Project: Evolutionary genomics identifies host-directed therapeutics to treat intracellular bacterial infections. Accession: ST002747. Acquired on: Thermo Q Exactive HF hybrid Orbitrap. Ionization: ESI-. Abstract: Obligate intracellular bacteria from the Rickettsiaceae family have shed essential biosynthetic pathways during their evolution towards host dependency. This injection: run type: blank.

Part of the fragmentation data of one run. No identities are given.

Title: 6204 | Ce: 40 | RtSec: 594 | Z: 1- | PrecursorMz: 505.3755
59.013:100;
301.797:22;
445.351:9;
446.866:6
$$$$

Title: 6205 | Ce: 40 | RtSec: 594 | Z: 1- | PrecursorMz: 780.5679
61.987:100;
301.775:13;
296.072:10;
66.083:10
$$$$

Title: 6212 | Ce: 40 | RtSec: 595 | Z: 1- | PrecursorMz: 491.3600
475.171:100;
463.711:91;
301.811:89;
196.063:75
$$$$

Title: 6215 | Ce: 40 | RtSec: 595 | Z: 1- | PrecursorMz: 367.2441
301.789:100;
183.109:48;
311.005:40
$$$$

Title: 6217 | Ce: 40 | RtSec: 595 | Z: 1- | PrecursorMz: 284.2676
284.268:100;
93.721:5;
62.151:5;
208.219:5;
116.750:5;
66.366:4;
58.507:4
$$$$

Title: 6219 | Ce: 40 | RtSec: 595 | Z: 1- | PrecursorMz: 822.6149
61.987:100;
301.803:14;
414.798:4;
747.086:3;
311.684:3;
765.960:3;
69.982:3;
163.951:3;
63.016:3;
116.024:3
$$$$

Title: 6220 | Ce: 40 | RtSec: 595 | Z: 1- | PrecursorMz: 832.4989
507.513:100;
301.784:48;
408.854:39;
511.845:37;
769.049:36;
155.880:36;
112.984:35
$$$$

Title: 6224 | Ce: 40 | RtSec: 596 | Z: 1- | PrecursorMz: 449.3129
301.782:100;
301.814:67;
56.953:65;
319.696:64;
65.002:59
$$$$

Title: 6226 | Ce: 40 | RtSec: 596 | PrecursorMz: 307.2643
307.264:100;
301.793:13;
96.960:9
$$$$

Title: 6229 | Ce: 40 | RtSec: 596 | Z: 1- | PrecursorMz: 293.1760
221.155:100;
236.105:62;
293.178:60;
193.159:45;
220.147:45;
96.959:26;
192.115:22;
136.088:18;
249.186:13;
177.092:8;
71.013:6;
274.881:6;
79.956:5;
164.173:4
$$$$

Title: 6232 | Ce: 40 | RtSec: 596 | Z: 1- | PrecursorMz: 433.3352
59.013:100;
301.773:58;
301.809:39;
166.999:25
$$$$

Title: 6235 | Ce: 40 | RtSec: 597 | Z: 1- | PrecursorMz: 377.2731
301.792:100;
99.950:42;
138.018:41;
57.079:40
$$$$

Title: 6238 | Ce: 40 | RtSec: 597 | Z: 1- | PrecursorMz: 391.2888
59.013:100
$$$$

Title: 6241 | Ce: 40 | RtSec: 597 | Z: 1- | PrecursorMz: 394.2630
61.987:100;
59.013:29;
301.802:28;
312.171:18;
142.142:12;
73.908:12;
116.123:10
$$$$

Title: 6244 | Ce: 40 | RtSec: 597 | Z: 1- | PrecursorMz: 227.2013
227.201:100;
166.394:9;
117.800:9;
67.948:8;
85.443:8
$$$$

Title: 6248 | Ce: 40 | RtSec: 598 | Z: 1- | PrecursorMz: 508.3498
61.987:100;
301.777:34;
427.297:26;
301.810:25;
472.969:19;
251.025:19;
269.933:19;
153.108:17;
74.908:16
$$$$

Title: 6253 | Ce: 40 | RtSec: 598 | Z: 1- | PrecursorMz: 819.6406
627.518:100;
759.619:70;
301.802:22;
121.896:18;
104.103:18;
83.100:18;
210.914:16
$$$$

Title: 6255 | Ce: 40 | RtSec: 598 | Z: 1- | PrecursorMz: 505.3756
59.013:100;
301.784:6;
263.823:5;
190.319:5;
181.693:4;
69.391:4;
64.161:4
$$$$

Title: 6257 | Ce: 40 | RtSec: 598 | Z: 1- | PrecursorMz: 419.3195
59.013:100;
301.794:70;
298.668:40;
77.576:37;
100.323:32
$$$$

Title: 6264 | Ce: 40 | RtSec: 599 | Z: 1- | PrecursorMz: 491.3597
301.783:100;
61.987:76;
138.026:67;
173.995:65;
352.320:65;
212.939:62;
79.948:62;
261.288:61;
165.939:60;
97.905:57
$$$$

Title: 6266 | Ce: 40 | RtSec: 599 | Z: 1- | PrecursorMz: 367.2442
301.781:100;
140.775:16
$$$$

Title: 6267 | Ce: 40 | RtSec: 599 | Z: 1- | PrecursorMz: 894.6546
298.068:100;
301.776:96;
557.298:89;
358.862:87;
367.765:79;
301.808:79
$$$$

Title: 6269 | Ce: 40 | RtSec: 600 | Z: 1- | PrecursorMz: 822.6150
61.987:100;
301.802:5;
313.380:4;
299.992:4;
62.910:3;
77.980:3;
182.879:3;
109.902:3
$$$$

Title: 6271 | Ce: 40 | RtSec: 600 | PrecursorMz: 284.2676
284.267:100;
61.987:7;
54.040:6;
233.284:5;
117.046:5
$$$$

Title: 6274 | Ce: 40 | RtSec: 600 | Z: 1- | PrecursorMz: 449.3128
301.792:100;
129.110:69;
348.135:61;
339.090:59;
60.046:59;
383.779:57;
157.192:57;
397.299:57;
145.836:56;
141.037:55;
354.309:55;
367.939:54;
52.941:52;
291.958:52
$$$$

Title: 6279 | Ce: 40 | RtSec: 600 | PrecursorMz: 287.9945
59.013:100;
161.960:7;
152.984:7;
227.975:7
$$$$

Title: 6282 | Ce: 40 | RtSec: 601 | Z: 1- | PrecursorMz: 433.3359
59.013:100;
301.789:31;
266.206:18;
427.704:18;
160.890:17
$$$$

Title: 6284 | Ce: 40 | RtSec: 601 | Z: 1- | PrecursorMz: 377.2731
301.802:100;
366.882:87;
121.607:82;
69.900:73
$$$$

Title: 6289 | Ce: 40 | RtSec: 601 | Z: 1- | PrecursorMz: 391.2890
59.013:100
$$$$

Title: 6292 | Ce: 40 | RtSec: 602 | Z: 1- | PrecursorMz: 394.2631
61.987:100;
301.799:21;
59.013:19;
312.172:16;
185.062:12;
98.960:12
$$$$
